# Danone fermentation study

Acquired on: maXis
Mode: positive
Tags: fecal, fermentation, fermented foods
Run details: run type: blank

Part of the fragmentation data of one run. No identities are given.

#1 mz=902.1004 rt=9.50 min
902.1027 (100), 900.1236 (26), 899.6221 (35), 899.5083 (2), 899.2818 (4), 899.1214 (39), 899.0494 (2), 898.9113 (1), 879.6040 (4), 879.0966 (7), 878.5988 (11), 765.4911 (1), 313.2022 (1), 229.1396 (1), 175.1356 (1), 145.0853 (2), 87.0433 (8), 81.0311 (1)

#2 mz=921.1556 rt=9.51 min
917.6273 (24), 917.1152 (20), 789.9880 (73), 678.9739 (15), 677.9798 (49), 565.9630 (25), 321.9310 (15), 302.2061 (24), 291.2184 (24), 273.1833 (18), 247.9327 (16), 244.1661 (41), 233.1757 (51), 215.1475 (35), 186.1236 (19), 175.1331 (77), 117.0905 (100), 101.0950 (19)

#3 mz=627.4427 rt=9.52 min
621.7693 (15), 621.4256 (22), 503.3233 (22), 467.3113 (15), 447.2909 (18), 371.2429 (22), 302.2112 (32), 273.1866 (41), 267.1751 (24), 247.8285 (40), 244.1692 (27), 233.1773 (33), 215.1463 (39), 186.1241 (37), 175.1319 (35), 117.0923 (100), 99.0803 (33), 81.0318 (24)

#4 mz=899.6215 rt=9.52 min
899.6292 (100), 897.9487 (7), 897.6409 (17), 897.1470 (25), 896.6361 (26), 895.6097 (5), 880.1052 (9), 879.5958 (9), 879.0966 (39), 878.5926 (25), 850.5742 (5), 821.0598 (5), 545.3680 (5), 203.1273 (13), 175.1341 (5), 117.0878 (6), 87.0443 (52), 81.0334 (8)

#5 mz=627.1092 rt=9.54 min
627.1074 (30), 625.3937 (22), 621.7672 (18), 621.4359 (15), 371.2396 (19), 313.2027 (15), 302.2042 (23), 273.1893 (29), 267.1768 (24), 247.8313 (30), 244.1668 (33), 233.1780 (23), 215.1441 (39), 186.1244 (74), 175.1348 (26), 117.0903 (100), 99.0797 (19), 81.0315 (40)

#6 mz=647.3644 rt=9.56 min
647.3649 (100), 645.5317 (2), 645.1019 (2), 644.4855 (2), 641.1061 (2), 555.4778 (2), 453.7259 (2), 403.1651 (2), 338.1042 (4), 337.1024 (35), 259.2077 (2), 247.8212 (2), 244.1745 (2), 235.1603 (2), 221.1601 (2), 157.1202 (2), 155.0739 (2), 115.0730 (2)

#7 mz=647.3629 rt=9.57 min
647.3641 (100), 645.5337 (2), 645.4941 (1), 645.4130 (2), 643.7120 (1), 621.3941 (1), 485.3414 (2), 338.0898 (1), 337.1062 (28), 337.0657 (3), 337.0258 (2), 310.6919 (1), 255.2231 (1), 250.1424 (1), 197.0125 (1), 186.1269 (2), 175.1370 (1), 117.0902 (1)

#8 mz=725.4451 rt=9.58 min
723.5909 (7), 721.4674 (4), 686.4346 (7), 685.4340 (24), 663.4532 (11), 569.3145 (5), 495.2592 (4), 383.1454 (3), 371.2367 (5), 339.1058 (4), 337.1052 (6), 313.1987 (4), 302.2132 (4), 203.1271 (3), 117.0892 (4), 102.0728 (8), 101.0707 (100), 87.0461 (6)

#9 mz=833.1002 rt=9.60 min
833.0966 (100), 831.0750 (13), 830.6115 (10), 829.5678 (9), 822.0961 (12), 469.3135 (16), 429.2654 (9), 337.1016 (13), 325.2093 (9), 235.1552 (13), 233.1768 (11), 216.1599 (8), 215.1670 (18), 207.1324 (11), 175.1340 (10), 157.1217 (25), 99.0800 (23), 87.0435 (14)

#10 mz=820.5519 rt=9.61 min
820.5543 (100), 818.5793 (33), 818.0716 (29), 799.5359 (4), 798.0554 (6), 797.5491 (5), 529.3533 (4), 337.0946 (3), 264.1805 (4), 261.7057 (4), 233.1760 (4), 215.1642 (4), 206.1440 (5), 157.1227 (17), 117.0891 (8), 115.0739 (4), 99.0802 (11), 81.0329 (4)

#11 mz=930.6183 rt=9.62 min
930.6241 (100), 928.6437 (28), 928.1406 (29), 927.1876 (3), 926.6815 (4), 908.6212 (4), 908.1263 (9), 907.6240 (8), 885.1187 (2), 879.1089 (2), 389.2563 (2), 359.2064 (2), 261.1698 (3), 233.1762 (4), 175.1335 (5), 117.0919 (4), 87.0453 (9), 81.0308 (3)

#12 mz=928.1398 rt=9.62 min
928.1459 (100), 926.1693 (21), 925.6721 (17), 924.0086 (14), 909.1138 (7), 908.6130 (10), 908.1244 (16), 907.6241 (27), 505.3333 (8), 341.1969 (8), 319.2095 (10), 255.1595 (9), 233.1756 (9), 203.1306 (13), 175.1321 (12), 117.0855 (12), 99.0801 (8), 87.0437 (44)

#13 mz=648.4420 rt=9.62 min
648.4408 (71), 646.9378 (7), 646.4255 (6), 646.1149 (6), 645.4802 (4), 603.4160 (5), 445.2635 (4), 409.7691 (4), 338.1075 (14), 337.1053 (100), 267.1860 (9), 233.1746 (4), 215.1434 (5), 186.1223 (4), 175.1320 (4), 157.1010 (4), 117.0901 (14), 81.0318 (4)

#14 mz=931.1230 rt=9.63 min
931.1227 (100), 929.1532 (30), 928.6425 (36), 928.1414 (34), 927.6910 (1), 927.1998 (2), 926.7072 (1), 908.6091 (2), 908.1205 (6), 907.6220 (6), 337.1039 (2), 233.1732 (1), 203.1275 (2), 200.1223 (2), 186.1234 (2), 175.1324 (2), 117.0896 (3), 87.0438 (11)

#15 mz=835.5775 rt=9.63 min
835.5796 (100), 833.5992 (28), 833.1010 (16), 825.5982 (2), 823.5219 (2), 808.0075 (2), 783.8720 (2), 783.5292 (2), 679.4656 (2), 429.2811 (3), 411.2843 (2), 337.1052 (2), 233.1739 (2), 215.1595 (1), 157.1211 (5), 117.0903 (3), 101.0963 (2), 99.0800 (2)

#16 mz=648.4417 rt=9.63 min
648.4410 (100), 646.9224 (3), 646.7918 (8), 646.5048 (4), 646.4540 (4), 641.4501 (3), 371.2428 (3), 338.1072 (11), 337.1051 (76), 331.1990 (3), 291.2162 (3), 267.1737 (4), 244.1691 (3), 233.1751 (3), 215.1516 (4), 186.1248 (4), 175.1328 (5), 117.0900 (12)

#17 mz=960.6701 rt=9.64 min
960.6678 (100), 958.9186 (2), 958.6929 (32), 958.1882 (23), 958.0459 (2), 957.6700 (5), 957.1914 (5), 956.6871 (2), 931.6264 (3), 902.5070 (2), 429.2780 (2), 337.1033 (3), 244.1623 (3), 233.1776 (2), 190.9012 (2), 186.1260 (2), 175.1329 (4), 117.0913 (4)

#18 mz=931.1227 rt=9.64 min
931.1238 (100), 929.1487 (24), 928.6478 (35), 928.1423 (37), 928.0427 (1), 927.6636 (2), 927.1794 (2), 926.6773 (2), 909.1277 (2), 908.6152 (2), 908.1270 (7), 907.6155 (5), 215.1535 (1), 203.1287 (3), 117.0927 (2), 115.0752 (2), 87.0446 (15), 81.0318 (2)

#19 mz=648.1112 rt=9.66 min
648.1077 (100), 646.4496 (4), 338.1091 (3), 337.1036 (22), 325.2220 (2), 313.2021 (3), 302.2040 (2), 273.1867 (5), 267.1749 (3), 247.8299 (2), 244.1652 (6), 233.1701 (5), 215.1453 (4), 186.1248 (7), 175.1316 (6), 117.0906 (9), 99.0806 (2), 81.0312 (5)

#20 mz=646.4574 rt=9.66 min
641.1152 (30), 640.7697 (20), 545.3677 (15), 429.2874 (18), 389.2582 (16), 337.1047 (83), 331.2092 (24), 325.2167 (15), 304.2243 (14), 273.1854 (19), 247.8283 (13), 244.1676 (31), 233.1759 (30), 215.1460 (16), 186.1248 (44), 175.1326 (33), 117.0905 (100), 81.0323 (23)

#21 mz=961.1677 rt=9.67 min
961.1680 (100), 959.6647 (11), 959.5582 (1), 959.1943 (18), 958.6934 (27), 958.5924 (2), 958.3432 (1), 958.1884 (19), 957.6729 (3), 957.1949 (2), 956.7200 (1), 950.6728 (1), 389.2508 (1), 337.1025 (1), 291.2152 (1), 233.1736 (2), 175.1322 (3), 117.0911 (2)

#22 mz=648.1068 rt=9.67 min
648.1078 (100), 646.4445 (5), 447.3070 (3), 429.2839 (2), 338.1020 (3), 337.1019 (32), 322.2050 (3), 286.8636 (2), 273.1855 (3), 267.1727 (2), 247.8225 (3), 244.1645 (5), 233.1795 (3), 215.1447 (5), 186.1244 (5), 175.1322 (5), 117.0919 (14), 81.0304 (3)

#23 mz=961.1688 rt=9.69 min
961.1680 (100), 959.6682 (12), 959.5286 (1), 959.3428 (1), 959.1981 (15), 958.6901 (21), 958.3312 (1), 958.1909 (20), 957.6772 (3), 957.1814 (2), 679.4744 (1), 233.1723 (1), 215.1426 (1), 186.1282 (1), 175.1339 (4), 117.0901 (3), 115.0746 (1), 99.0813 (1)

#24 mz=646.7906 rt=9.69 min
646.7997 (37), 641.1271 (22), 608.4302 (25), 371.2438 (22), 337.1035 (97), 305.8765 (27), 302.2024 (22), 273.1874 (25), 267.1761 (24), 247.8292 (29), 233.1749 (52), 215.1440 (45), 186.1242 (48), 175.1335 (24), 117.0906 (100), 115.0743 (23), 99.0779 (20), 81.0304 (30)

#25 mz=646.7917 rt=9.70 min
646.7891 (54), 621.4209 (17), 429.2763 (19), 337.1031 (67), 331.2285 (17), 325.2205 (17), 302.2077 (17), 291.2158 (18), 286.8609 (19), 267.1764 (22), 247.8292 (19), 244.1646 (35), 233.1747 (38), 215.1435 (67), 186.1238 (47), 175.1343 (44), 117.0915 (100), 81.0313 (28)

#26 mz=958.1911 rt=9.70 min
958.1910 (100), 956.2050 (11), 955.7166 (10), 950.1812 (8), 853.6100 (5), 795.5434 (8), 621.4180 (7), 545.3557 (6), 447.2937 (6), 313.2025 (5), 291.2142 (10), 233.1768 (10), 215.1506 (5), 198.1192 (5), 175.1321 (21), 117.0917 (23), 101.0948 (7), 81.0304 (5)

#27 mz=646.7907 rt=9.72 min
646.7924 (36), 641.1190 (21), 337.1043 (54), 305.8686 (32), 302.2085 (24), 273.1859 (35), 267.1782 (27), 255.1602 (18), 248.1652 (19), 247.8334 (49), 244.1655 (43), 233.1751 (39), 215.1466 (48), 186.1225 (57), 175.1340 (48), 117.0915 (100), 99.0802 (20), 81.0311 (38)

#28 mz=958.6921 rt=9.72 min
958.6931 (100), 957.1783 (12), 956.7179 (20), 956.2244 (7), 955.7147 (16), 949.6630 (4), 911.6212 (5), 795.5493 (6), 563.3758 (7), 487.3179 (5), 331.2101 (5), 302.2087 (5), 291.2193 (10), 233.1768 (10), 186.1242 (8), 175.1345 (16), 117.0908 (27), 81.0312 (10)

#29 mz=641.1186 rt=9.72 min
638.4301 (32), 638.0875 (22), 389.2511 (37), 380.2530 (24), 331.2314 (21), 313.1925 (21), 302.2074 (35), 273.1890 (20), 247.8290 (27), 244.1653 (23), 233.1730 (30), 215.1448 (62), 186.1244 (60), 175.1336 (75), 157.1022 (26), 117.0909 (100), 99.0814 (29), 81.0321 (49)

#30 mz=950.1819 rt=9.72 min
946.6510 (28), 946.1508 (32), 945.6409 (23), 389.2563 (12), 302.2061 (18), 291.2192 (32), 273.1862 (25), 244.1653 (11), 233.1746 (54), 215.1441 (14), 186.1239 (11), 176.1382 (13), 175.1310 (49), 159.1375 (16), 157.1219 (20), 117.0907 (100), 115.0763 (14), 99.0800 (18)

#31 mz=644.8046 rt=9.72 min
642.4696 (13), 641.4376 (14), 371.2405 (11), 344.9092 (15), 337.1090 (12), 325.2148 (14), 305.8712 (15), 273.1865 (22), 267.1774 (30), 255.1562 (11), 248.1673 (18), 244.1690 (31), 233.1746 (37), 215.1444 (38), 186.1252 (32), 175.1333 (45), 117.0903 (100), 81.0310 (25)

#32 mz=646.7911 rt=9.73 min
646.7865 (26), 447.2967 (15), 389.2622 (14), 337.1041 (72), 331.2230 (16), 286.8580 (13), 273.1863 (27), 267.1797 (17), 247.8318 (34), 244.1658 (54), 233.1736 (29), 215.1433 (30), 186.1233 (46), 175.1336 (46), 157.1030 (19), 117.0909 (100), 99.0797 (15), 81.0304 (42)

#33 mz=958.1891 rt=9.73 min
958.1887 (100), 956.2132 (13), 956.0042 (5), 955.7272 (10), 950.1724 (8), 853.5836 (6), 389.2607 (6), 291.2185 (5), 244.1653 (5), 234.1797 (5), 233.1712 (8), 215.1458 (4), 186.1235 (8), 175.1326 (18), 117.0909 (26), 99.0797 (6), 87.0455 (7), 81.0312 (5)

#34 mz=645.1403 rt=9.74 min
641.9482 (21), 641.4396 (42), 640.7889 (24), 561.3740 (18), 545.3672 (19), 305.8729 (50), 302.2042 (20), 267.1808 (48), 255.1551 (21), 247.8311 (37), 244.1677 (85), 233.1761 (35), 215.1437 (40), 186.1236 (85), 175.1326 (72), 157.1037 (24), 117.0903 (100), 81.0312 (53)

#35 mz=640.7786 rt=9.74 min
638.0708 (18), 612.9144 (14), 505.3402 (19), 349.2592 (17), 337.1082 (17), 331.2355 (15), 302.7090 (17), 302.2035 (26), 273.1850 (39), 255.1535 (24), 247.8305 (34), 233.1746 (17), 215.1414 (27), 186.1252 (25), 175.1330 (70), 117.0923 (100), 115.0764 (13), 81.0310 (45)

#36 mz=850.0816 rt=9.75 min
850.0768 (100), 848.1033 (7), 847.5966 (32), 847.5298 (4), 847.0912 (25), 846.5833 (6), 827.0981 (6), 826.5768 (7), 808.9998 (8), 808.0022 (24), 806.5198 (4), 805.5313 (4), 264.1853 (4), 229.1434 (4), 206.1347 (5), 177.1184 (3), 158.1278 (4), 157.1219 (5)

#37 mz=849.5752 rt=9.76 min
849.5755 (100), 847.5961 (30), 847.0982 (35), 846.5881 (4), 846.0967 (4), 845.5925 (5), 827.5949 (8), 827.0763 (4), 809.0079 (5), 808.0023 (26), 805.5389 (5), 798.5659 (5), 675.9785 (4), 411.2672 (3), 186.1203 (3), 157.1203 (12), 117.0918 (4), 87.0446 (7)

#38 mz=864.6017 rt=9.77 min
864.6000 (100), 862.6241 (16), 862.2703 (5), 862.1181 (28), 861.6139 (6), 861.2433 (10), 860.9194 (20), 860.5771 (18), 860.2498 (9), 859.0935 (6), 817.5556 (5), 686.4662 (5), 683.4429 (5), 365.1378 (12), 337.1017 (5), 215.1666 (6), 206.1396 (8), 117.0917 (6)

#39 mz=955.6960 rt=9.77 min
955.7063 (44), 954.1260 (17), 937.1525 (20), 936.6328 (25), 912.6224 (17), 737.5162 (17), 389.2467 (23), 331.2267 (12), 313.2015 (22), 255.1585 (13), 244.1654 (14), 233.1802 (19), 186.1238 (17), 175.1329 (60), 157.1220 (14), 117.0916 (100), 99.0802 (20), 87.0449 (58)

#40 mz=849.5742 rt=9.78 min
849.5757 (100), 847.5997 (45), 847.0953 (30), 845.5687 (7), 826.5685 (14), 808.9991 (7), 807.9984 (40), 806.0613 (5), 805.5229 (12), 631.4119 (5), 603.4021 (5), 488.8507 (5), 248.9193 (5), 158.1275 (5), 157.1220 (10), 101.0950 (5), 99.0803 (10), 87.0450 (7)

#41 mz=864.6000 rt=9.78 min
864.5995 (100), 862.6227 (27), 862.1129 (16), 861.9108 (6), 861.5834 (6), 861.5390 (4), 861.2505 (6), 860.9183 (5), 860.5695 (13), 804.6030 (5), 562.3854 (4), 527.3564 (5), 389.2517 (4), 264.1837 (4), 206.1397 (4), 157.1248 (5), 101.0934 (4), 81.0313 (5)

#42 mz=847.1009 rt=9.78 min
847.0928 (66), 845.5855 (36), 845.0817 (36), 844.5692 (53), 844.0623 (100), 843.9742 (14), 843.6398 (14), 843.5612 (60), 827.5699 (15), 827.0738 (14), 826.5671 (28), 808.0034 (78), 427.2609 (12), 157.1249 (17), 117.0939 (13), 99.0798 (26), 87.0464 (29), 81.0297 (13)

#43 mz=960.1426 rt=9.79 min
960.1437 (100), 958.1862 (47), 957.6658 (29), 957.1628 (34), 957.0727 (4), 956.2130 (4), 937.1466 (7), 936.6412 (7), 505.3385 (4), 371.2411 (6), 203.1316 (3), 186.1254 (3), 175.1323 (7), 157.1220 (4), 145.0837 (3), 117.0931 (7), 99.0800 (3), 87.0450 (15)

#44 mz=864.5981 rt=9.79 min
864.5976 (100), 862.8428 (4), 862.6158 (21), 862.1272 (20), 861.9454 (4), 861.6291 (5), 861.5812 (3), 861.2580 (6), 860.9114 (11), 860.6519 (3), 860.5881 (10), 855.6281 (3), 786.5257 (2), 371.2443 (4), 175.1354 (3), 157.1239 (5), 115.0741 (4), 99.0798 (4)

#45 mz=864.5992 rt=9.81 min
864.5991 (100), 862.6193 (18), 862.4921 (2), 862.1184 (15), 861.5975 (3), 861.2606 (4), 861.2126 (4), 860.9155 (11), 860.5797 (6), 860.2322 (10), 857.8193 (2), 843.5792 (3), 699.0006 (2), 650.4305 (2), 293.1372 (2), 157.1190 (5), 99.0812 (2), 87.0428 (3)

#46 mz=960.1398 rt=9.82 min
960.1428 (100), 958.1794 (27), 957.6662 (33), 957.1646 (27), 956.6785 (1), 956.3455 (2), 956.1934 (1), 955.6864 (2), 937.6422 (4), 937.1420 (5), 936.6413 (7), 853.5833 (1), 273.1831 (2), 203.1240 (2), 186.1285 (1), 175.1339 (1), 117.0908 (3), 87.0436 (8)

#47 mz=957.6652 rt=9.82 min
957.6642 (100), 955.7038 (16), 955.1836 (12), 954.6866 (13), 953.6029 (5), 939.6201 (5), 938.1356 (9), 937.6368 (16), 937.1379 (22), 936.6413 (20), 908.1066 (8), 894.7762 (5), 563.3799 (5), 505.3352 (5), 313.2025 (5), 145.0875 (8), 117.0895 (17), 87.0441 (58)

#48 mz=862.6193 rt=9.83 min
862.6293 (100), 860.9183 (50), 860.5776 (40), 860.2653 (26), 860.1388 (12), 859.6438 (15), 859.5981 (15), 859.0754 (11), 858.9336 (15), 858.5944 (25), 854.1099 (13), 316.2075 (12), 215.1685 (11), 201.0783 (11), 175.1306 (12), 157.1232 (38), 99.0825 (10), 87.0444 (20)

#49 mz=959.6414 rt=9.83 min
959.6399 (100), 958.0777 (2), 957.6646 (39), 957.1661 (33), 956.6980 (2), 956.2015 (2), 955.6943 (3), 955.1893 (2), 938.6435 (2), 937.6366 (3), 937.1390 (8), 936.6370 (5), 233.1732 (2), 203.1264 (3), 175.1313 (2), 117.0901 (2), 87.0443 (14), 81.0311 (2)

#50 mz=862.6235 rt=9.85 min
862.6213 (100), 860.9114 (26), 860.5836 (30), 860.2454 (18), 860.1406 (9), 859.6265 (15), 859.5708 (8), 859.2537 (10), 858.9296 (16), 858.6006 (9), 371.2385 (7), 264.1789 (8), 233.1750 (11), 206.1376 (11), 203.1257 (8), 186.1226 (7), 157.1243 (33), 99.0803 (17)

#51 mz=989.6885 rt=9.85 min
989.6877 (100), 987.7087 (23), 987.2100 (27), 986.7019 (3), 986.1921 (2), 969.6561 (2), 960.6706 (3), 959.6372 (3), 903.1092 (2), 365.1493 (2), 291.2149 (2), 244.1659 (3), 233.1794 (3), 175.1311 (4), 157.1029 (4), 117.0905 (4), 108.0818 (2), 101.0687 (3)

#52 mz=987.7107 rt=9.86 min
987.7152 (100), 986.2020 (59), 985.2515 (24), 983.6725 (26), 983.6068 (28), 960.6520 (26), 959.6484 (32), 902.1093 (25), 525.2289 (21), 518.0161 (20), 291.2177 (31), 255.1560 (37), 175.1335 (56), 161.1729 (19), 117.0918 (24), 99.0822 (27), 87.0460 (20), 81.0311 (36)

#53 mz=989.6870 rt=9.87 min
989.6871 (100), 987.7130 (18), 987.2162 (14), 986.7001 (4), 986.2012 (4), 985.7256 (3), 961.1823 (2), 961.1414 (2), 520.9937 (2), 389.2718 (2), 331.2174 (2), 273.1819 (2), 186.1305 (2), 175.1361 (2), 147.0406 (2), 117.0899 (6), 115.0758 (3), 87.0458 (5)

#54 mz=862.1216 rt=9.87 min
862.1282 (100), 860.5799 (61), 860.2395 (41), 860.1392 (17), 859.9350 (23), 859.6206 (31), 859.2834 (23), 858.9362 (27), 858.5823 (27), 845.0875 (16), 365.1286 (10), 255.1521 (15), 215.1623 (10), 186.1243 (11), 157.1247 (27), 99.0786 (21), 87.0440 (24), 81.0317 (26)

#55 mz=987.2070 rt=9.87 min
987.2155 (100), 985.2292 (11), 984.7464 (13), 984.6542 (7), 967.0637 (7), 960.6573 (7), 929.2240 (7), 902.1044 (7), 878.6050 (8), 798.5474 (7), 632.9664 (9), 233.1750 (19), 175.1302 (18), 157.1244 (8), 117.0942 (8), 115.0746 (9), 99.0782 (10), 81.0317 (16)

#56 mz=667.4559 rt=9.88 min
667.4537 (100), 665.8033 (6), 665.6539 (6), 660.4601 (3), 647.6407 (4), 389.2578 (4), 325.2149 (3), 311.2964 (3), 305.8776 (3), 291.2118 (3), 267.1757 (3), 247.8273 (5), 233.1773 (3), 215.1437 (5), 186.1233 (7), 175.1329 (4), 117.0890 (10), 87.0451 (4)

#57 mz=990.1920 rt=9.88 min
990.1896 (100), 988.6738 (22), 988.5392 (2), 988.1995 (9), 987.7053 (18), 987.2068 (20), 986.7007 (2), 986.2418 (2), 960.1274 (2), 902.1292 (2), 505.3360 (3), 291.2117 (2), 255.1590 (2), 233.1712 (3), 215.1426 (3), 186.1238 (2), 175.1337 (4), 117.0908 (7)

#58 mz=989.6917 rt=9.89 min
989.6862 (100), 988.1208 (2), 987.7145 (26), 987.2166 (23), 986.7104 (4), 986.1942 (3), 985.7309 (2), 960.6359 (1), 959.6393 (2), 407.3037 (1), 314.2042 (1), 273.1850 (1), 244.1651 (3), 234.1747 (1), 233.1732 (1), 175.1345 (5), 117.0904 (5), 81.0308 (3)

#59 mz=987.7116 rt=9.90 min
987.7181 (100), 986.1849 (17), 985.2341 (19), 984.7386 (11), 621.4075 (12), 545.3710 (11), 389.2463 (8), 371.2363 (9), 331.2161 (9), 271.1474 (8), 244.1632 (9), 234.1828 (8), 233.1731 (21), 175.1310 (39), 117.0898 (53), 115.0779 (8), 99.0795 (14), 81.0308 (11)

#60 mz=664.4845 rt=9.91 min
661.4606 (18), 545.3702 (15), 447.2956 (15), 438.7954 (15), 331.2234 (21), 313.1974 (19), 305.8736 (21), 302.2093 (26), 273.1893 (31), 267.1738 (29), 247.8326 (24), 244.1660 (42), 233.1745 (36), 215.1445 (25), 186.1255 (25), 175.1328 (54), 117.0916 (100), 81.0311 (46)

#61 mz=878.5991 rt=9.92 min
878.5979 (100), 876.7318 (6), 876.6257 (42), 876.1300 (17), 875.8930 (5), 875.6039 (13), 875.0820 (10), 874.6036 (11), 856.1011 (10), 855.5798 (14), 852.9934 (5), 452.2937 (5), 397.2746 (6), 396.0652 (8), 337.1061 (9), 212.1193 (5), 157.1205 (8), 102.0980 (6)

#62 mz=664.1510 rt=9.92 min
660.4642 (17), 447.2947 (15), 389.2470 (14), 331.2102 (13), 325.2234 (18), 306.2081 (20), 305.8727 (21), 291.2165 (24), 267.1806 (21), 247.8311 (21), 244.1653 (38), 233.1764 (26), 215.1448 (44), 186.1252 (49), 175.1329 (55), 157.1043 (18), 117.0909 (100), 81.0307 (36)

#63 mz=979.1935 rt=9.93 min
976.1852 (24), 975.7850 (13), 975.6663 (33), 975.1631 (28), 974.6677 (44), 793.5328 (14), 661.4507 (14), 465.3424 (14), 447.3024 (18), 415.8123 (14), 302.2114 (17), 273.1869 (44), 244.1678 (45), 233.1752 (58), 175.1316 (97), 117.0902 (100), 115.0740 (18), 81.0302 (14)

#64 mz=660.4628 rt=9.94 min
658.0967 (23), 657.7715 (24), 657.4384 (46), 337.1040 (21), 315.2061 (22), 302.2106 (32), 291.2186 (32), 267.1773 (45), 247.8304 (46), 244.1650 (54), 233.1750 (58), 227.8102 (23), 215.1439 (61), 186.1235 (54), 175.1331 (91), 117.0907 (100), 99.0799 (33), 81.0319 (41)

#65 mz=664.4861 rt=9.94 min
661.4547 (33), 389.2566 (24), 371.2434 (28), 331.2301 (41), 325.2159 (26), 305.8751 (38), 291.2167 (28), 286.8585 (29), 267.1759 (57), 247.8257 (23), 244.1667 (53), 233.1755 (48), 215.1476 (27), 186.1232 (47), 175.1315 (59), 157.1214 (22), 117.0907 (100), 81.0304 (35)

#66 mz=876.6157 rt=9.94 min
876.6224 (73), 874.7012 (16), 874.6109 (34), 874.1037 (85), 873.5931 (87), 873.0778 (100), 872.5775 (68), 872.5122 (11), 856.1375 (16), 855.6000 (35), 763.8317 (11), 605.4035 (11), 525.8461 (12), 458.0508 (15), 215.1876 (12), 158.9655 (10), 157.1255 (22), 75.0563 (11)

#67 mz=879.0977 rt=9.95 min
879.0986 (100), 877.5258 (3), 877.1200 (30), 876.7046 (3), 876.6165 (35), 876.4786 (3), 876.1196 (35), 876.0486 (4), 875.9537 (4), 875.5976 (4), 875.1057 (3), 874.6029 (3), 861.2783 (3), 855.5882 (3), 712.4072 (3), 215.1617 (3), 117.0932 (4), 81.0310 (4)

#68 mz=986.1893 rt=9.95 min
986.1780 (100), 984.2042 (36), 983.1413 (16), 966.6707 (39), 966.1594 (16), 965.6445 (19), 795.5507 (17), 735.4922 (21), 563.4026 (18), 389.2520 (24), 313.1980 (30), 234.1775 (23), 233.1716 (39), 175.1322 (84), 145.0852 (18), 117.0894 (46), 99.0839 (16), 87.0435 (48)

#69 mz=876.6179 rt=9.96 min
876.6105 (100), 875.1167 (38), 874.9313 (24), 874.6049 (34), 874.0956 (55), 873.5814 (76), 873.0798 (90), 872.5777 (60), 865.7602 (17), 856.5995 (18), 856.0912 (53), 855.6082 (37), 850.0739 (18), 338.1139 (22), 226.9509 (19), 157.1237 (53), 117.0929 (23), 99.0811 (26)

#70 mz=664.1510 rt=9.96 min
661.4374 (24), 660.4774 (26), 389.2508 (21), 371.2347 (23), 305.8695 (19), 302.2027 (21), 273.1849 (38), 267.1751 (26), 247.8289 (30), 244.1678 (41), 233.1752 (49), 215.1438 (50), 186.1244 (87), 175.1311 (73), 117.0905 (100), 99.0802 (32), 87.0450 (34), 81.0320 (59)

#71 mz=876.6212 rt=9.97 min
876.6089 (71), 874.6039 (50), 874.0907 (47), 873.5974 (100), 873.0812 (66), 872.5911 (46), 856.5945 (14), 856.1051 (24), 855.5803 (13), 850.5656 (14), 677.4552 (12), 661.4519 (13), 559.5148 (12), 351.7542 (13), 255.1541 (12), 233.1743 (15), 157.1226 (13), 99.0816 (19)

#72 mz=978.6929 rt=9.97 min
975.1566 (26), 974.6599 (18), 429.2768 (12), 331.2215 (17), 302.2041 (20), 291.2047 (13), 273.1883 (22), 233.1750 (30), 215.1551 (15), 203.1269 (19), 186.1194 (13), 175.1317 (41), 157.1176 (12), 117.0902 (100), 115.0751 (17), 99.0813 (29), 87.0434 (37), 81.0313 (15)

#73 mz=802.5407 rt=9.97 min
802.5392 (100), 801.0222 (16), 800.8857 (31), 800.7055 (12), 800.5487 (34), 799.9049 (8), 799.5043 (11), 699.5147 (8), 518.6938 (10), 395.1038 (8), 226.9535 (15), 203.1308 (11), 175.1323 (20), 115.0737 (10), 101.0947 (11), 101.0687 (14), 99.0477 (9), 87.0428 (35)

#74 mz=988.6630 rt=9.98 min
988.6628 (100), 987.0579 (3), 986.6853 (35), 986.6059 (3), 986.1846 (34), 985.7300 (3), 985.2201 (6), 984.7197 (7), 984.2182 (2), 967.1618 (2), 966.6653 (3), 966.1631 (5), 965.6580 (4), 233.1773 (5), 175.1322 (5), 117.0899 (4), 87.0445 (10), 81.0308 (2)
